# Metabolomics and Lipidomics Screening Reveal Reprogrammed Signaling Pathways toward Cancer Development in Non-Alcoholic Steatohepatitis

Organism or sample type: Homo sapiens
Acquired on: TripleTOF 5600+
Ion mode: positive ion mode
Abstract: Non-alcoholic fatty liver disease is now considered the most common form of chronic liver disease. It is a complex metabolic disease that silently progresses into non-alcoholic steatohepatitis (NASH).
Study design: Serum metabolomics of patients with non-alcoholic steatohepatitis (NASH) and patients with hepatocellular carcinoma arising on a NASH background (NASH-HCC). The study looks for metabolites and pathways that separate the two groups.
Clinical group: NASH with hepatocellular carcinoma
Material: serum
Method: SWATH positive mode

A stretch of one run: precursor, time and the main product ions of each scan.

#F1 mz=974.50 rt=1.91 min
strong (>30%): 203.0503 778.4518 780.4544 782.4427 784.4482 786.4478 796.4210 798.4197 800.4178 836.5182 956.3251 958.3192 960.3212 960.5920 972.2995
medium (5-30%): 359.0325 772.6464 788.4393 794.4186 802.4150 834.4869 838.4994 862.4779 894.4897 952.3314 954.6468 956.5727 964.6024

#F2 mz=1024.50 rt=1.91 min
strong (>30%): 778.4470 780.4404 782.4316 784.4277 786.4430 788.4317 794.4109 796.4114 798.4119 800.4089 804.4146 814.3964 834.4948 888.5563 1014.2820 1016.2792 1018.2859 1020.2836
medium (5-30%): 219.0243 668.5139 812.3948 830.5007 854.4222 892.5301 1002.6373 1006.4135 1010.6802 1014.6545

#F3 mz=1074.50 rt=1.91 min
strong (>30%): 203.0538 219.0278 778.4636 780.4370 782.4500 784.4373 796.4133 798.4263 800.4203 834.5062 836.5148 850.4948 886.5818 902.5396 942.5856 956.3262 971.6625 972.2820 974.3034 1051.3580 1061.5477 1064.4211 1066.4365 1068.3311 1070.2621 1070.3647 1070.5044 1072.2415

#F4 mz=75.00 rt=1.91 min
strong (>30%): 59.0586 60.0428
medium (5-30%): 61.0403
weak (<5%): 53.0014 55.0532 56.0492 57.0563 58.0636 59.8588 69.0427 70.0630 72.0795

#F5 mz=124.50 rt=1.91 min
strong (>30%): 58.0659 59.0729 70.0662 118.0867
medium (5-30%): 55.0552 56.0508 57.0577 60.0448 60.0808 61.0407 71.0615 72.0814 80.9483 83.0606 84.0452 84.0825 91.0561 104.1070 114.0667 116.0695 119.0887
weak (<5%): 64.0136 65.0390 73.0655 82.0269 82.9437 86.0675 121.0289

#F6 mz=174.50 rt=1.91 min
strong (>30%): 70.0658 80.9483 118.0870 135.0042 162.1137
medium (5-30%): 59.0615 60.0815 82.9452 84.0450 84.0816 85.0292 90.9768 100.0761 103.0406 110.0720 111.0901 116.0720 130.0506 130.0887 143.1190 145.0491 149.0253 157.0975 158.0996 160.0991 163.0384 163.1163 171.0767

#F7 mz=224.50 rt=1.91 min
strong (>30%): 135.0028 203.0526
medium (5-30%): 80.9476 82.9448 90.9763 96.9218 141.0005 144.1002 145.1006 149.0226 162.0496 187.0576 191.0404 204.0575 205.1591 219.1736 220.1814
weak (<5%): 69.0702 70.0651 129.0684 150.9778 158.9626 164.9207 177.1257 204.1219 205.0625 206.1606 217.1288

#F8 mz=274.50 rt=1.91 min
strong (>30%): 80.9479 135.0023 149.0228 203.0522
medium (5-30%): 82.9449 138.9064 150.0218 150.9747 162.0490 164.9211 191.0417 205.0848 216.9235 225.0334 267.0571
weak (<5%): 96.9218 104.1071 104.9917 136.0049 140.9028 164.0280 165.0121 174.0159 196.8643 198.8628 221.0186 257.1873 258.1103

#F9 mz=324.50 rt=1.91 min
strong (>30%): 135.0024 203.0524
medium (5-30%): 80.9465 82.9445 96.9198 150.9764 162.0501 164.9201 191.0401
weak (<5%): 90.9759 98.9182 136.0056 138.9048 140.9032 154.9687 160.0342 164.0311 191.0758 196.8663 198.8597 204.0570 216.9199 256.8175 260.9486 270.9772 301.1414 304.9745 315.0063

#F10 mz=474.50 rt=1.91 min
strong (>30%): 135.0017
medium (5-30%): 80.9464 150.9770 162.0478 191.0386 196.8642 198.8615 221.0839 247.0181 250.9191 252.9169 254.8254 256.8203 258.8174 260.9483 270.9765 304.9740 306.9707 308.8768 314.7811 315.0020 341.0174 342.0185 359.0299 362.9331 364.9290 429.0883 445.1194

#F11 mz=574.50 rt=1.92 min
strong (>30%): 135.0016 150.9756 304.9750 315.0034 359.0304
medium (5-30%): 162.0496 191.0390 196.8642 198.8605 203.0523 247.0147 250.9201 252.9159 254.8190 256.8214 258.8160 260.9476 270.9762 306.9728 308.8776 310.8767 361.0332 362.9360 364.9249 372.7362 374.7344 480.8475 482.8423

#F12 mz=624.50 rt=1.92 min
strong (>30%): 135.0018 150.9744 304.9761 315.0039 355.0691 359.0286 610.1782
medium (5-30%): 191.0404 203.0527 250.9219 254.8226 256.8193 258.8173 260.9460 270.9790 306.9698 308.8819 310.8729 320.9514 324.8481 362.9305 364.9273 372.7361 430.6921 432.6938 484.7483 611.1867 612.1741

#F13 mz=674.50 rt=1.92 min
strong (>30%): 135.0020 203.0510 256.8189 304.9738 306.9724 315.0028 359.0281
medium (5-30%): 150.9759 191.0390 247.0160 250.9207 252.9145 254.8237 308.8795 310.8742 362.9348 380.8995 416.9907 432.6936 480.8353 534.8990 538.8015 542.7004 548.6184 564.5703 654.7332 662.6078 672.6952

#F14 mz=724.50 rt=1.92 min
strong (>30%): 135.0003 203.0503 219.0242 304.9715 315.0006 359.0302 362.9325 478.8454 538.8042 708.7732
medium (5-30%): 150.9748 191.0392 308.8763 310.8716 320.9513 364.9313 383.1118 480.8439 534.9014 548.6038 550.6006 564.5795 586.9637 598.7658 620.6392 710.7869 714.6711 716.6730

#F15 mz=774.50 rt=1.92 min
strong (>30%): 135.0015 203.0511 304.9708 359.0276 372.7334 430.6946 432.6908 488.6533 546.6137 548.6075 550.6058 604.5756 606.5671 608.5612 610.5566 622.5480 624.5387 662.5353 664.5253 666.5197 668.5242 670.5054 680.4930 682.4926 684.4898 720.5048 722.4868 740.4478

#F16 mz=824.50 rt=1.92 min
strong (>30%): 135.0026 150.9758 203.0520 304.9720 359.0287 362.9337 432.6931 478.8560 488.6515 664.5398 666.5256 780.4461 782.4482 784.4367 786.4376 802.4019 816.3914
medium (5-30%): 191.0394 256.8199 315.0018 364.9316 374.7322 490.6558 546.6058 606.5696 668.5267 696.4715 722.5090

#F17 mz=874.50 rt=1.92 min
strong (>30%): 135.0026 304.9796 359.0291 622.5538 772.6351 778.4595 780.4483 782.4415 784.4388 796.4238 798.4256 800.4156 850.4869 850.6634 855.5695 868.4442
medium (5-30%): 203.0531 315.0033 362.9370 666.5188 712.6769 716.6642 720.5682 766.7189 836.5002 852.4759 854.7335 870.7471

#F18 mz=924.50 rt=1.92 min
strong (>30%): 135.0016 150.9744 203.0478 359.0296 680.5042 708.7653 784.4441 786.4266 788.4296 794.4272 796.4137 798.4136 800.4100 802.4058 804.4047 814.3904 834.5156 865.6533 873.6295 900.5461 902.5504 903.6305 904.5286 906.5264 908.5398 914.5576 914.7702 922.3491

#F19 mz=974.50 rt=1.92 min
strong (>30%): 778.4321 780.4447 782.4341 784.4359 786.4373 796.4212 798.4073 800.4069 802.4154 954.6348 956.3350
medium (5-30%): 203.0490 359.0318 604.5741 664.5239 724.4664 772.6194 778.4898 794.4093 812.3973 836.4835 844.5923 848.4846 952.6942 954.3472 960.3000 962.2765 972.3042

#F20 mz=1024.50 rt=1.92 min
strong (>30%): 778.4462 780.4413 782.4427 784.4404 786.4392 794.4298 796.4200 798.4158 800.4129 1012.2654
medium (5-30%): 219.0225 666.5272 788.4390 802.4086 812.4008 832.4907 888.5477 892.5425 972.6312 1004.4504 1006.4719 1012.6202 1014.2603 1016.2686 1016.6769 1018.2744 1020.6930 1022.2516

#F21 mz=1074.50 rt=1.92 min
strong (>30%): 203.0504 780.4468 782.4398 784.4503 794.4405 796.4304 798.4180 834.5097 840.4978 852.4814 890.5364 942.6093 944.5573 956.3317 960.3029 974.2979 991.1375 1056.4008 1059.7672 1061.7004 1062.0913 1064.4611 1066.4358 1069.3097 1069.5868 1070.2014 1070.6013 1072.2450

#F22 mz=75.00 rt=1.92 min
strong (>30%): 59.0601 60.0446
medium (5-30%): 55.0558 61.0426 70.0656
weak (<5%): 53.0026 56.0500 57.0581 58.0652 60.8619 62.0512 65.0407 69.0441

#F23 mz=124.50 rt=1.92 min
strong (>30%): 58.0646 59.0716 60.0440 70.0646 72.0802 118.0859
medium (5-30%): 55.0534 56.0490 60.0808 61.0392 65.0389 80.9472 82.9424 83.0602 84.0439 84.0796 91.0540 104.1066 114.0664 116.0696 119.0893
weak (<5%): 57.0562 73.0637 77.0374 79.0535 82.0240 86.0667 109.0106

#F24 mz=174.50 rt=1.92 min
strong (>30%): 80.9464 118.0857 135.0015 162.1121
medium (5-30%): 58.0640 59.0595 60.0801 70.0642 82.9433 84.0799 85.0267 90.9744 100.0747 103.0371 110.0697 116.0686 119.0873 130.0487 130.0870 143.1171 145.0482 149.0207 157.0956 160.0953 162.0495 163.0506 163.1160 171.0746

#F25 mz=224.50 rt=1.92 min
strong (>30%): 135.0021 203.0524
medium (5-30%): 70.0653 80.9477 82.9429 90.9769 144.0997 145.1019 149.0221 162.0509 177.0557 187.0581 191.0383 204.0543 205.1580 219.1732 220.1812
weak (<5%): 96.9208 114.0653 121.0269 129.0684 132.9871 158.9638 164.9217 174.0112 199.1687 203.1414 204.1192

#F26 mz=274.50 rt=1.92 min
strong (>30%): 80.9465 135.0023 149.0231 203.0529
medium (5-30%): 82.9434 90.9761 96.9199 136.0043 138.9048 150.0251 150.9746 162.0496 164.9206 191.0386 205.0851
weak (<5%): 104.1060 104.9913 121.0267 140.9028 164.0320 165.0128 174.0126 196.8644 198.8597 216.9246 225.0341 258.1116 267.0599

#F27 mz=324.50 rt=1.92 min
strong (>30%): 135.0032
medium (5-30%): 80.9482 82.9448 150.9781 162.0502 164.9219 191.0410 203.0531
weak (<5%): 96.9224 134.0182 136.0053 138.9061 140.9044 150.0152 164.0302 192.9594 196.8652 198.8624 207.0186 216.9234 247.0138 250.9201 260.9502 270.9817 301.1414 304.9751 315.0019

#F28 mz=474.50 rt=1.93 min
strong (>30%): 135.0013 304.9747 359.0313 445.1179
medium (5-30%): 150.9760 162.0494 191.0387 196.8650 198.8597 203.0532 221.0821 250.9192 254.8199 256.8188 258.8181 270.9751 306.9651 308.8745 310.8726 314.7773 314.9978 341.0161 342.0182 362.9320 364.9287 429.0868 446.1188 447.1180

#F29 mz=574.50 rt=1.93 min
strong (>30%): 135.0026 150.9754 304.9769 315.0058 359.0285 362.9335
medium (5-30%): 162.0495 191.0421 203.0545 247.0149 250.9218 254.8228 256.8214 258.8155 260.9500 270.9801 306.9719 308.8823 310.8755 320.9536 338.9210 361.0222 364.9330 372.7407 374.7370 416.9919 444.8753 480.8526

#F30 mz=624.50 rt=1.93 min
strong (>30%): 135.0024 150.9755 203.0538 256.8228 304.9759 315.0047 355.0700 359.0323 362.9330 610.1840 611.1862 612.1876
medium (5-30%): 191.0384 247.0143 250.9194 252.9173 254.8251 258.8212 306.9713 308.8782 310.8782 416.9924 422.8932 430.6964 432.6954 534.9106 612.7405 614.7381

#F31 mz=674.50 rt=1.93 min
strong (>30%): 135.0014 203.0507 256.8182 304.9752 315.0029 359.0286 488.6572
medium (5-30%): 150.9745 191.0399 247.0168 250.9182 252.9154 254.8210 306.9697 308.8784 310.8721 320.9478 362.9319 364.9290 480.8487 484.7521 534.8989 538.8010 540.7995 654.7282 656.7211 658.7059 662.6384

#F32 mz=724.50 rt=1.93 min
strong (>30%): 135.0023 203.0528 304.9758 315.0060 359.0292
medium (5-30%): 150.9746 191.0393 219.0254 270.9830 306.9754 308.8790 362.9347 364.9360 386.0802 428.6984 478.8521 482.8402 544.7100 548.6123 590.8783 662.7469 708.7767 710.7759 714.6757 716.6816 716.8024 718.5781 720.6957

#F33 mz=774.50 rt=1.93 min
strong (>30%): 135.0017 203.0511 304.9737 359.0305 430.6956 432.6906 486.6573 488.6560 546.6163 548.6080 550.6033 562.5776 564.5854 604.5688 606.5673 608.5620 610.5664 622.5386 624.5427 662.5320 664.5267 666.5218 668.5168 680.5055 682.5013 722.4905 724.4810 726.4910

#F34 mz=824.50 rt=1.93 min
strong (>30%): 135.0028 203.0516 304.9727 315.0056 359.0297 490.6680 540.7980 548.6127 550.6089 604.5740 606.5703 608.5660 622.5519 666.5312 668.5240 680.4895 698.4664 716.6020 752.4651 780.4535 782.4394 784.4351 800.4216 802.4073 802.6949 814.4001 816.4021 822.7903

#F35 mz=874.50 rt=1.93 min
strong (>30%): 135.0035 203.0510 315.0054 359.0300 480.8527 564.5986 682.5113 714.6862 778.4487 780.4508 782.4435 784.4388 794.4251 796.4268 798.4203 800.4166 802.4350 850.5056 852.5396 852.8029 862.5569 872.8212
medium (5-30%): 604.5861 680.4933 724.4973 770.6726 854.4756 856.5062

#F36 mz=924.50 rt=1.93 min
strong (>30%): 203.0538 359.0333 706.7798 778.4627 782.4475 784.4440 786.4423 794.4183 796.4261 798.4141 800.4193 802.3986 804.4003 814.4020 826.6850 836.5029 902.5194 902.7412 904.3255 904.5376 906.5257 907.8297 910.5516 916.6549 917.6041 918.6713 919.6739 922.7159

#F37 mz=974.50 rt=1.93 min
strong (>30%): 662.5287 666.5261 778.4448 780.4537 782.4314 784.4384 786.4449 788.4411 794.4181 796.4152 798.4086 800.4075 802.4116 836.5087 954.3077 954.6956 956.3306 958.3184
medium (5-30%): 203.0497 359.0320 680.4964 682.5039 816.3846 840.4795 842.6563 960.3198 960.5923 970.3121

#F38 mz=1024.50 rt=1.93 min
strong (>30%): 602.5794 778.4503 780.4341 782.4369 784.4293 786.4333 794.4172 796.4133 798.4133 800.4069 802.4247 814.3850 917.5297 1000.6563 1018.2536 1019.4616 1022.3961
medium (5-30%): 203.0522 776.4485 836.5206 852.4697 888.5499 928.4796 1010.3546 1014.2673 1016.2615 1016.7823 1020.3510

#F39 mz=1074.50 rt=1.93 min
strong (>30%): 780.4496 782.4557 784.4344 786.4398 794.4409 796.4126 798.4215 800.4258 834.5035 848.4930 890.5605 940.6291 946.6194 952.4294 958.3276 995.9850 1052.6949 1053.4489 1055.6144 1057.6416 1062.4083 1063.2343 1064.4012 1064.6460 1064.7704 1067.4850 1072.6199 1074.5066

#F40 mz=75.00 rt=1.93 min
strong (>30%): 59.0580 60.0431
medium (5-30%): 55.0534 58.0635 61.0388
weak (<5%): 53.0021 56.0497 57.0562 62.0456 65.0393 69.0437 70.0624 72.0795

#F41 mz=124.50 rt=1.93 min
strong (>30%): 58.0641 59.0719 70.0637 72.0800 118.0851
medium (5-30%): 55.0536 56.0490 57.0558 60.0432 60.0799 61.0397 65.0379 73.0641 77.0373 80.9466 83.0578 84.0436 84.0796 104.1057 114.0654 116.0711 119.0886
weak (<5%): 53.0381 71.0629 82.0246 82.9443 86.0682 91.0531

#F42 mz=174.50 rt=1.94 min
strong (>30%): 70.0643 80.9461 118.0852 135.0017 162.1119
medium (5-30%): 58.0645 59.0617 60.0796 82.9432 84.0436 84.0793 85.0268 90.9757 100.0756 102.0902 103.0377 110.0695 116.0665 130.0495 130.0869 143.1160 145.0474 149.0228 156.0739 157.0956 160.0956 163.1158 171.0744

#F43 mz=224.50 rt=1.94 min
strong (>30%): 135.0026 203.0534
medium (5-30%): 70.0644 80.9477 82.9447 90.9766 96.9218 144.1014 145.1039 149.0233 159.0653 162.0504 187.0600 191.0424 204.0554 205.0591 205.1590 219.1727 220.1806
weak (<5%): 114.0652 129.0700 157.0947 164.9196 177.0578 177.1270 206.1609 207.0298 222.0870

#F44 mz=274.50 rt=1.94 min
strong (>30%): 80.9463 135.0026 149.0236 203.0532
medium (5-30%): 82.9435 96.9197 138.9051 150.0247 150.9753 162.0499 164.9201
weak (<5%): 90.9749 104.1064 104.9906 140.9031 148.9413 154.9696 160.0332 164.0337 191.0411 200.0411 205.0859 214.0104 216.9268 225.0344 226.9513 258.1140 267.0621

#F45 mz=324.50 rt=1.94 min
strong (>30%): 135.0023
medium (5-30%): 80.9463 136.0057 150.9770 162.0506 164.9220 191.0390 203.0535
weak (<5%): 82.9442 96.9205 138.9059 150.0169 160.0329 164.0310 196.8633 198.8624 204.0546 216.9239 247.0168 250.9205 252.9186 260.9510 270.9813 301.1406 304.9771 306.9746 315.0045

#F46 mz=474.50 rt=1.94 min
strong (>30%): 135.0013 359.0283
medium (5-30%): 80.9463 150.9744 162.0484 191.0385 196.8642 198.8612 203.0504 207.0249 247.0144 250.9215 254.8241 256.8195 258.8187 260.9494 270.9777 304.9732 306.9710 308.8774 310.8734 314.7777 315.0026 341.0179 362.9334 364.9281 429.0881 445.1193

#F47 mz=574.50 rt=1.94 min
strong (>30%): 135.0020 304.9749 315.0024 359.0309
medium (5-30%): 150.9755 162.0498 191.0399 203.0531 247.0149 250.9182 254.8226 256.8186 258.8188 260.9484 270.9740 306.9745 308.8775 310.8763 320.9453 324.8550 362.9341 364.9314 372.7401 416.9866 432.6966 446.6678 456.8347 480.8489

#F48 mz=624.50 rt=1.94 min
strong (>30%): 135.0012 150.9750 203.0540 256.8177 304.9734 315.0042 355.0719 359.0283 362.9300 610.1910 611.1902
medium (5-30%): 162.0492 191.0392 247.0149 250.9200 254.8213 258.8166 260.9467 306.9744 308.8769 310.8735 364.9265 430.6977 432.6918 488.6537 532.9124 534.8948 612.1835

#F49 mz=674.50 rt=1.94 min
strong (>30%): 135.0017 150.9761 203.0517 304.9749 306.9713 308.8785 315.0033 359.0289 490.6558 534.9016
medium (5-30%): 191.0385 250.9216 256.8194 310.8789 362.9314 364.9318 416.9893 426.7890 430.6977 480.8452 488.6596 532.9034 538.8052 650.8237 654.7273 656.7102 656.9348 658.7137

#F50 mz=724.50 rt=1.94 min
strong (>30%): 135.0025 203.0521 219.0258 304.9758 315.0048 359.0284 362.9349 708.7833
medium (5-30%): 150.9771 247.0128 306.9703 310.8752 364.9324 416.9843 478.8509 480.8506 484.7462 534.9103 538.8071 546.6113 554.7815 558.6870 602.6713 702.8816 704.8818 710.7875 714.6809 716.6628

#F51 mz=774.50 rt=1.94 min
strong (>30%): 135.0017 203.0537 304.9721 359.0298 372.7357 430.6934 432.6987 488.6555 490.6516 546.6075 548.6111 550.6087 564.5793 604.5688 606.5701 608.5610 610.5619 622.5398 662.5325 664.5232 666.5232 668.5236 680.5073 682.5004 722.4908 724.4877 726.4966 738.4712
